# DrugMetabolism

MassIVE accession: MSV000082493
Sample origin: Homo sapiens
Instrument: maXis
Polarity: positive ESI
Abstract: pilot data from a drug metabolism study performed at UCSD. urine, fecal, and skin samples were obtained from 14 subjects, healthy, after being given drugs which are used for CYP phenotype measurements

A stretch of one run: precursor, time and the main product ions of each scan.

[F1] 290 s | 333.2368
m/z, 相対強度
91.040, 12
103.011, 6
230.075, 9
243.096, 9
247.164, 7
290.159, 5
291.102, 6
307.187, 9
308.220, 9
333.240, 100

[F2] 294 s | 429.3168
m/z, 相対強度
155.141, 8
158.105, 7
169.156, 8
172.991, 6
184.127, 5
245.147, 5
290.958, 4
297.968, 8
318.202, 5
343.221, 6
343.400, 12
349.335, 5
353.843, 5
354.047, 6
363.189, 7
371.034, 3
387.258, 3
393.324, 5
395.170, 3
405.218, 6
413.257, 4
427.216, 5
427.309, 4
429.315, 100

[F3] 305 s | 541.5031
m/z, 相対強度
165.161, 8
199.155, 6
217.242, 8
256.265, 4
263.161, 4
284.301, 8
288.863, 8
304.983, 7
311.259, 6
325.140, 4
329.275, 6
335.197, 5
385.296, 5
427.200, 4
477.836, 5
485.114, 11
489.253, 4
499.364, 4
504.419, 5
505.337, 5
505.385, 4
508.248, 6
510.335, 5
519.399, 8
521.790, 6
523.491, 9
539.129, 6
541.502, 100

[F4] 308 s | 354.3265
m/z, 相対強度
90.972, 10
99.061, 6
101.042, 9
108.050, 10
113.076, 31
127.090, 11
129.063, 8
131.086, 9
139.081, 6
141.109, 8
145.106, 17
148.083, 11
163.114, 7
163.150, 11
181.190, 6
196.213, 14
201.165, 12
247.200, 10
293.151, 8
293.271, 7
295.277, 16
295.844, 10
312.189, 8
313.285, 25
331.228, 10
331.299, 100
332.302, 27
336.264, 11

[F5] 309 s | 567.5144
m/z, 相対強度
170.987, 11
190.031, 9
195.023, 8
195.073, 9
204.025, 8
221.152, 8
238.216, 8
261.225, 9
282.281, 13
291.221, 8
295.243, 9
299.308, 14
309.323, 9
310.309, 8
312.716, 12
319.338, 10
329.165, 8
424.680, 9
448.238, 8
454.845, 10
523.281, 11
536.127, 8
549.513, 25
550.506, 15
557.971, 12
564.414, 9
565.571, 15
567.514, 100

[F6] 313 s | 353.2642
m/z, 相対強度
77.980, 4
79.053, 4
85.099, 9
91.968, 4
97.098, 6
99.059, 5
101.038, 13
103.056, 5
111.117, 4
113.075, 6
117.073, 15
131.087, 6
146.110, 6
147.079, 8
150.070, 4
199.011, 4
253.283, 5
276.185, 5
295.285, 9
313.291, 34
331.302, 45
332.305, 9
332.330, 4
333.294, 4
335.335, 4
336.296, 6
349.319, 5
353.264, 100

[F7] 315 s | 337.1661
m/z, 相対強度
140.998, 9
157.014, 12
165.019, 12
169.028, 9
170.150, 12
170.996, 12
172.989, 16
174.989, 19
181.030, 10
181.051, 10
185.009, 12
186.986, 12
189.001, 17
198.018, 12
199.004, 14
199.038, 10
203.017, 14
216.030, 10
225.040, 16
226.042, 12
239.051, 15
251.054, 9
253.047, 9
293.103, 14
321.126, 10
335.156, 16
335.216, 9
337.169, 100

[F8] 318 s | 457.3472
m/z, 相対強度
81.072, 8
111.103, 8
111.111, 11
131.085, 8
141.163, 8
184.886, 9
246.232, 10
297.829, 10
307.147, 10
326.956, 12
329.244, 6
331.153, 9
367.357, 11
377.346, 12
378.343, 8
392.366, 8
395.341, 15
400.211, 10
403.359, 10
404.353, 17
411.344, 8
417.368, 6
423.340, 8
424.301, 7
428.803, 16
439.364, 12
441.369, 13
457.349, 100

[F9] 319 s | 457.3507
m/z, 相対強度
126.135, 5
148.972, 7
180.902, 7
181.158, 5
192.151, 8
208.886, 5
237.217, 6
252.239, 5
282.268, 5
308.326, 9
318.087, 8
330.167, 6
345.281, 5
366.717, 7
370.235, 7
377.342, 24
392.363, 5
395.162, 7
395.346, 13
401.345, 10
403.359, 12
404.372, 7
412.788, 5
419.352, 20
420.361, 8
438.370, 6
441.339, 8
457.351, 100

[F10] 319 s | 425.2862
m/z, 相対強度
90.972, 9
104.991, 6
127.037, 9
133.097, 7
149.133, 10
205.085, 8
233.895, 7
240.852, 6
267.114, 7
267.210, 6
274.077, 7
289.214, 6
315.121, 6
316.119, 9
330.252, 8
357.999, 10
391.302, 5
393.102, 6
425.288, 100

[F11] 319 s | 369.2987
m/z, 相対強度
80.945, 100
86.060, 43
99.082, 80
115.976, 49
124.122, 48
165.168, 42
184.076, 38
187.147, 40
199.148, 69
251.972, 42
261.253, 40
285.008, 46
287.256, 45
295.731, 45
315.161, 40
324.326, 62
359.277, 48
367.175, 51

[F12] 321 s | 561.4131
m/z, 相対強度
89.058, 10
184.121, 8
191.036, 11
210.830, 8
237.105, 8
279.091, 10
282.085, 10
282.279, 41
288.163, 9
289.184, 10
299.300, 12
310.308, 17
327.334, 10
338.198, 9
339.240, 19
351.247, 9
361.269, 10
361.297, 9
470.367, 8
477.263, 10
503.325, 16
518.310, 9
525.354, 10
526.261, 10
542.354, 8
558.377, 9
559.390, 17
561.419, 100

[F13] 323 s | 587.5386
m/z, 相対強度
111.003, 36
117.091, 32
175.109, 49
185.005, 72
263.161, 33
267.091, 35
277.055, 37
281.087, 38
300.137, 38
355.817, 51
363.241, 28
365.067, 38
393.375, 57
400.255, 38
415.319, 43
420.303, 30
428.178, 48
442.159, 35
445.331, 52
452.181, 31
452.288, 59
455.826, 36
512.731, 32
515.466, 54
553.344, 37
584.319, 28
585.401, 100
585.456, 74

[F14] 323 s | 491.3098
m/z, 相対強度
144.003, 25
161.128, 33
189.085, 32
210.098, 32
221.135, 18
223.169, 21
251.195, 22
268.140, 32
269.147, 49
304.232, 22
316.089, 18
317.249, 27
339.229, 22
397.302, 35
425.031, 25
439.350, 18
449.306, 18
457.372, 16
459.378, 24
463.233, 15
468.664, 19
473.359, 18
476.194, 16
476.400, 26
477.375, 18
489.032, 23
489.264, 16
489.355, 100

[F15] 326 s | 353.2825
m/z, 相対強度
77.006, 29
89.041, 13
97.046, 15
113.080, 25
117.072, 12
135.080, 8
144.015, 16
161.096, 11
167.155, 13
173.133, 8
188.999, 9
195.209, 12
201.086, 12
226.043, 8
269.222, 9
279.023, 8
293.143, 16
295.255, 16
296.289, 12
301.265, 12
306.174, 11
313.290, 19
314.287, 12
325.333, 13
331.154, 10
331.191, 13
331.299, 100
350.365, 11

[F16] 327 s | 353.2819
m/z, 相対強度
77.003, 27
79.019, 9
83.065, 9
84.089, 11
99.061, 24
111.114, 12
113.077, 11
127.148, 9
130.994, 11
131.094, 7
148.079, 9
173.006, 7
174.984, 8
293.270, 8
294.221, 7
295.298, 9
303.265, 10
313.291, 40
314.288, 11
329.894, 7
329.956, 9
331.169, 9
331.208, 8
331.304, 100
332.302, 13
333.308, 8
335.292, 9
351.167, 10

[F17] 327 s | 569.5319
m/z, 相対強度
99.045, 2
143.084, 2
175.152, 2
197.064, 1
201.163, 1
282.277, 3
283.239, 1
284.280, 1
299.297, 2
300.311, 2
309.322, 2
310.315, 2
312.294, 2
319.256, 2
320.187, 2
333.247, 1
385.299, 1
397.133, 1
408.327, 1
453.169, 1
527.301, 2
535.336, 3
551.379, 1
551.518, 5
552.527, 3
566.568, 3
567.567, 2
569.533, 100

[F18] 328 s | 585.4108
m/z, 相対強度
81.069, 7
121.098, 8
151.072, 8
182.992, 6
184.886, 5
189.002, 5
195.101, 5
197.178, 6
221.223, 6
300.924, 7
303.163, 8
311.292, 6
361.231, 79
362.238, 16
363.164, 8
363.230, 9
380.228, 6
393.323, 8
419.802, 6
494.106, 6
525.259, 5
550.347, 7
565.227, 8
582.534, 10
583.255, 6
583.471, 8
583.525, 6
585.410, 100

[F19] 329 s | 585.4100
m/z, 相対強度
113.060, 3
137.055, 2
171.037, 3
184.887, 2
197.079, 3
269.148, 2
282.100, 3
291.973, 3
299.150, 6
299.276, 3
305.263, 2
309.191, 2
337.219, 3
339.251, 4
359.220, 4
361.230, 100
362.237, 22
367.274, 2
393.963, 2
397.300, 3
419.800, 3
469.329, 2
514.514, 4
519.284, 2
559.328, 3
582.391, 4
583.386, 12
585.411, 72

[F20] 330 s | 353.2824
m/z, 相対強度
77.006, 6
99.066, 8
113.075, 10
118.070, 9
131.084, 7
145.095, 5
147.086, 20
183.111, 7
193.121, 7
218.751, 6
235.240, 6
295.274, 18
313.292, 41
331.299, 100
350.310, 5
351.268, 8

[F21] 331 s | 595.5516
m/z, 相対強度
81.069, 9
113.096, 7
209.003, 9
231.137, 8
247.246, 10
247.842, 13
277.139, 8
279.217, 7
285.255, 7
295.143, 10
302.827, 7
311.185, 8
319.250, 7
332.273, 7
373.184, 9
391.202, 32
393.198, 16
403.357, 7
406.372, 9
532.352, 11
539.454, 7
556.441, 9
557.452, 27
565.228, 10
571.415, 9
592.337, 9
593.473, 9
595.548, 100

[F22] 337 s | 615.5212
m/z, 相対強度
95.082, 20
97.105, 28
137.132, 32
141.127, 35
141.158, 28
185.103, 29
210.151, 20
230.934, 26
237.019, 26
245.214, 24
281.242, 22
296.220, 46
299.254, 85
300.251, 24
303.235, 20
320.931, 20
407.148, 31
413.987, 24
443.348, 21
449.353, 28
578.316, 21
579.352, 27
595.487, 46
602.489, 21
612.438, 23
612.501, 38
613.447, 100
613.516, 27

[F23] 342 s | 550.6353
m/z, 相対強度
82.948, 7
121.099, 4
161.132, 8
211.125, 4
226.872, 4
235.172, 6
272.785, 5
285.018, 7
293.207, 5
295.192, 5
309.273, 5
311.298, 5
317.173, 5
328.008, 5
381.286, 5
415.383, 6
422.339, 5
423.205, 5
433.324, 3
461.368, 4
473.394, 8
497.435, 5
505.019, 3
508.298, 4
511.432, 5
517.452, 4
535.440, 4
550.634, 100

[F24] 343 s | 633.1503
m/z, 相対強度
87.048, 5
107.021, 5
107.081, 5
132.982, 7
196.971, 4
223.060, 16
270.241, 5
282.038, 3
301.061, 4
303.058, 5
331.106, 4
332.104, 5
337.164, 6
341.795, 6
353.229, 5
356.056, 4
359.063, 4
360.033, 5
361.027, 4
371.118, 4
373.100, 13
397.745, 4
424.736, 3
443.222, 4
518.960, 4
545.801, 5
629.450, 5
633.145, 100

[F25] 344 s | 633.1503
m/z, 相対強度
208.190, 1
223.062, 4
230.915, 1
267.000, 1
281.051, 3
286.000, 1
287.000, 2
297.079, 3
299.065, 1
300.076, 2
355.070, 2
356.071, 3
357.066, 5
358.065, 2
361.032, 2
371.100, 2
372.097, 4
373.090, 3
390.108, 1
570.484, 1
589.243, 1
624.706, 1
629.472, 2
630.258, 2
630.463, 1
631.097, 1
631.438, 1
633.150, 100

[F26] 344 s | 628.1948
m/z, 相対強度
121.014, 5
167.048, 6
207.031, 9
223.062, 48
224.068, 10
266.996, 9
268.976, 5
281.050, 25
285.007, 25
286.008, 8
297.085, 21
299.063, 29
301.810, 6
342.022, 7
343.103, 6
355.069, 92
356.069, 18
357.068, 18
361.026, 9
371.102, 100
372.099, 40
373.097, 24
420.002, 6
429.100, 10
445.116, 12
446.127, 11
478.384, 6
626.401, 7

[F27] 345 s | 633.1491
m/z, 相対強度
162.908, 2
204.869, 2
215.136, 1
224.058, 1
225.035, 1
225.065, 1
293.130, 1
295.114, 1
297.074, 1
311.251, 1
311.289, 2
330.170, 1
337.161, 2
355.075, 1
356.069, 2
357.069, 4
358.065, 2
362.018, 2
371.103, 3
372.103, 4
373.093, 7
375.103, 1
381.290, 1
404.967, 1
431.081, 1
546.338, 1
630.267, 1
633.150, 100

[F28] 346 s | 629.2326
m/z, 相対強度
121.012, 3
221.111, 3
224.063, 5
225.054, 5
255.121, 4
281.044, 8
283.091, 3
299.138, 3
321.119, 5
331.101, 100
332.106, 21
333.108, 3
343.098, 24
344.107, 11
355.071, 6
356.061, 3
370.352, 3
371.100, 12
372.090, 3
374.105, 5
441.362, 3
445.103, 4
446.115, 3
448.112, 3
549.310, 3
626.333, 3
627.407, 3
629.233, 51

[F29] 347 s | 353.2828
m/z, 相対強度
115.018, 13
131.085, 10
147.081, 24
149.097, 11
165.091, 11
167.092, 9
179.107, 12
181.087, 11
193.079, 8
225.199, 8
234.816, 8
245.227, 9
314.262, 9
331.253, 5
331.299, 31
332.305, 18
336.337, 6
349.309, 7
351.179, 9
351.245, 5
353.286, 100

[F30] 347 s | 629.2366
m/z, 相対強度
172.029, 3
203.023, 3
222.274, 3
239.149, 2
272.118, 2
273.190, 3
285.008, 3
315.091, 3
331.101, 100
332.103, 14
343.103, 35
344.113, 4
370.186, 2
393.301, 2
411.997, 2
423.324, 3
485.387, 2
605.069, 3
626.317, 3
626.638, 2
629.232, 37

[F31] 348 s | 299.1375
m/z, 相対強度
185.886, 5
189.005, 5
189.096, 5
197.100, 4
204.104, 5
207.091, 4
210.075, 5
213.103, 7
213.133, 5
215.889, 4
224.091, 4
225.104, 5
226.106, 5
237.145, 4
239.113, 4
240.121, 3
255.152, 6
256.261, 3
257.132, 6
261.217, 3
266.257, 5
271.145, 12
281.164, 6
284.120, 7
297.172, 6
299.136, 100

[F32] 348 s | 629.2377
m/z, 相対強度
107.967, 5
121.014, 4
201.021, 4
223.059, 7
251.121, 5
269.290, 4
295.158, 7
316.152, 4
325.000, 5
331.100, 100
332.102, 19
335.203, 6
343.101, 23
344.860, 3
355.051, 5
362.152, 4
371.104, 3
372.104, 6
391.194, 8
393.212, 5
396.181, 4
443.230, 4
445.112, 4
528.128, 3
584.247, 4
592.173, 6
627.292, 4
629.237, 62

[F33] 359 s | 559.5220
m/z, 相対強度
127.058, 9
175.043, 7
184.889, 5
190.906, 7
259.128, 4
280.914, 6
330.842, 8
341.099, 4
347.796, 4
371.789, 6
391.795, 7
421.311, 4
448.415, 5
470.174, 6
473.740, 5
502.916, 7
507.392, 4
523.372, 4
552.681, 6
556.331, 6
556.539, 4
557.207, 7
559.525, 100

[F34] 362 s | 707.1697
m/z, 相対強度
147.061, 3
250.980, 4
281.096, 3
285.005, 5
286.000, 3
287.013, 3
297.791, 3
312.139, 3
370.799, 3
372.107, 3
373.091, 3
383.719, 3
431.082, 3
435.339, 3
447.107, 3
525.210, 3
533.131, 3
536.251, 3
540.997, 3
547.077, 4
563.077, 4
563.351, 3
585.157, 3
668.107, 3
689.963, 3
691.615, 4
704.489, 3
707.164, 100

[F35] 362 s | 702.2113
m/z, 相対強度
223.063, 55
250.040, 15
266.996, 20
281.051, 33
284.979, 15
285.005, 31
297.085, 56
300.058, 20
303.020, 15
331.093, 13
341.009, 20
342.022, 29
355.067, 100
356.075, 46
357.055, 14
358.307, 13
359.030, 48
360.032, 15
371.102, 71
372.100, 89
374.899, 20
387.777, 15
429.086, 78
430.082, 33
445.112, 66
446.117, 34
519.136, 14
699.457, 20

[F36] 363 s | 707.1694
m/z, 相対強度
167.053, 2
223.062, 2
225.042, 1
226.052, 1
298.093, 1
299.068, 1
300.076, 1
342.016, 2
343.013, 2
355.065, 2
356.074, 2
357.061, 3
358.067, 2
360.022, 1
369.359, 1
371.100, 3
372.100, 4
373.089, 4
374.098, 2
429.091, 3
430.084, 2
431.089, 2
432.095, 2
445.137, 2
446.115, 2
447.121, 2
705.466, 1
707.170, 100

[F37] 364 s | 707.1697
m/z, 相対強度
223.063, 3
224.057, 2
225.056, 3
227.039, 1
276.133, 1
281.049, 1
285.021, 2
298.087, 1
299.060, 1
300.056, 2
301.060, 2
302.062, 1
355.070, 4
357.065, 4
359.025, 2
361.017, 2
371.100, 4
372.103, 3
373.099, 5
429.081, 1
430.055, 2
431.083, 3
432.084, 2
445.123, 1
446.125, 3
447.122, 4
635.972, 1
707.168, 100

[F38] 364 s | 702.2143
m/z, 相対強度
149.044, 11
207.025, 8
223.062, 65
225.038, 14
266.998, 30
281.048, 28
285.006, 19
297.081, 34
299.056, 34
326.976, 9
355.070, 80
356.069, 44
357.073, 14
358.068, 8
359.021, 9
360.027, 15
369.367, 10
371.100, 100
372.100, 58
373.092, 25
382.050, 8
429.088, 50
430.085, 13
431.090, 28
445.120, 45
446.124, 23
448.116, 14
519.133, 13

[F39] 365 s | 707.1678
m/z, 相対強度
98.920, 3
223.062, 4
226.042, 2
245.839, 3
264.848, 2
283.037, 4
285.006, 3
300.074, 4
327.158, 3
357.075, 7
358.064, 3
359.028, 2
361.065, 3
371.101, 5
372.094, 7
373.095, 7
433.095, 4
442.880, 3
445.118, 3
448.109, 4
505.103, 3
539.843, 3
594.517, 2
644.002, 3
662.298, 3
671.359, 3
692.293, 4
707.170, 100

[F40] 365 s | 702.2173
m/z, 相対強度
133.980, 20
218.982, 27
221.077, 20
223.061, 72
224.067, 20
225.044, 21
266.993, 21
281.048, 37
290.829, 21
297.076, 54
298.076, 25
299.059, 32
341.010, 21
355.070, 91
356.077, 48
357.064, 20
359.023, 27
363.776, 20
371.096, 100
372.098, 49
429.087, 32
430.083, 21
445.116, 67
456.780, 18
559.529, 51
574.996, 18
637.942, 19
642.873, 21

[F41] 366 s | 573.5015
m/z, 相対強度
80.947, 6
81.034, 14
164.918, 10
218.918, 9
239.002, 7
266.168, 11
287.186, 8
317.242, 8
340.164, 8
379.218, 11
388.340, 9
397.384, 10
405.362, 11
409.250, 10
433.364, 10
475.452, 8
511.374, 7
513.217, 11
532.060, 5
535.486, 9
559.490, 7
569.571, 8
570.352, 7
573.500, 100

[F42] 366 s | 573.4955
m/z, 相対強度
148.982, 9
211.096, 13
218.911, 6
254.138, 8
283.769, 5
287.945, 10
325.071, 5
375.797, 6
402.719, 8
402.902, 9
405.203, 10
429.292, 5
431.151, 11
435.674, 9
441.289, 6
449.943, 6
530.401, 6
533.137, 9
539.282, 10
553.431, 5
554.518, 9
570.449, 6
571.247, 5
571.354, 9
571.390, 7
571.466, 10
571.536, 7
573.499, 100

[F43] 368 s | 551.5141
m/z, 相対強度
80.947, 23
90.977, 33
140.069, 43
190.886, 33
218.963, 28
264.973, 24
270.277, 30
280.259, 29
282.276, 32
287.277, 43
295.271, 32
296.267, 22
298.337, 22
301.831, 37
313.288, 31
315.372, 25
361.026, 37
405.280, 44
425.132, 37
478.675, 25
501.599, 47
505.273, 26
517.470, 26
518.486, 46
536.856, 39
549.311, 43
549.413, 30
551.511, 100

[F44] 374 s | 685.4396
m/z, 相対強度
245.068, 5
249.176, 5
286.808, 4
301.303, 10
352.872, 6
387.008, 5
407.236, 4
408.789, 5
419.199, 4
477.901, 5
522.628, 5
560.518, 4
568.153, 5
586.422, 7
607.462, 10
615.401, 5
627.369, 5
630.442, 7
638.672, 4
641.192, 7
647.991, 5
658.057, 7
665.464, 8
681.535, 4
682.377, 10
683.224, 7
683.429, 4
685.441, 100

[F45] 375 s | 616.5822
m/z, 相対強度
167.938, 20
181.085, 18
196.088, 21
198.081, 21
227.925, 24
256.229, 18
274.922, 27
289.943, 45
290.012, 28
290.928, 18
303.888, 24
311.944, 30
322.902, 24
369.030, 21
373.963, 26
379.083, 26
391.966, 18
395.957, 18
411.984, 25
413.973, 21
477.990, 27
539.998, 50
553.649, 18
557.447, 19
558.017, 40
558.049, 31
559.500, 18
616.577, 100

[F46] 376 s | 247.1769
m/z, 相対強度
107.959, 5
124.085, 100
125.085, 4
189.067, 4
189.108, 5
204.912, 3
212.141, 6
219.865, 8
230.145, 6
240.871, 6

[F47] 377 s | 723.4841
m/z, 相対強度
123.040, 5
177.085, 4
270.860, 4
378.061, 4
384.141, 5
422.221, 3
441.198, 3
495.272, 12
519.987, 6
545.389, 3
551.323, 10
551.424, 4
558.953, 4
574.992, 3
585.515, 4
607.392, 19
608.383, 4
609.393, 4
663.449, 40
664.469, 33
665.458, 4
685.437, 100
686.437, 33
719.397, 4
721.183, 5
721.453, 5
721.505, 4
721.584, 4

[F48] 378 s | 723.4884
m/z, 相対強度
275.122, 3
344.993, 3
346.963, 3
353.271, 2
439.199, 9
440.204, 2
493.023, 3
495.274, 5
496.271, 8
497.296, 3
551.328, 6
552.343, 10
558.079, 3
607.334, 3
607.389, 21
608.393, 14
609.388, 3
663.456, 39
664.458, 13
665.470, 6
680.070, 3
685.352, 5
685.434, 100
686.436, 35
687.447, 6
721.479, 3
721.522, 3
723.492, 3

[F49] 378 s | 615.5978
m/z, 相対強度
145.099, 72
247.926, 37
287.954, 74
311.281, 76
327.337, 48
344.027, 35
371.016, 46
377.085, 43
429.172, 57
449.162, 61
498.397, 93
519.991, 54
559.508, 100
560.513, 74
567.934, 50
572.966, 48
598.537, 35
599.460, 54
612.427, 43
612.521, 59
613.397, 54
613.512, 61

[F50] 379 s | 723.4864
m/z, 相対強度
251.047, 2
363.164, 2
383.140, 5
439.194, 6
495.229, 2
495.266, 9
496.275, 5
497.268, 3
551.321, 19
552.340, 6
553.336, 4
607.392, 19
608.388, 6
608.489, 3
609.396, 4
610.395, 2
663.355, 2
663.452, 45
664.387, 2
664.459, 20
665.455, 4
684.366, 3
685.298, 3
685.432, 100
685.772, 3
686.443, 37
687.447, 6
703.450, 3

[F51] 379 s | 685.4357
m/z, 相対強度
665.490, 1
685.436, 100
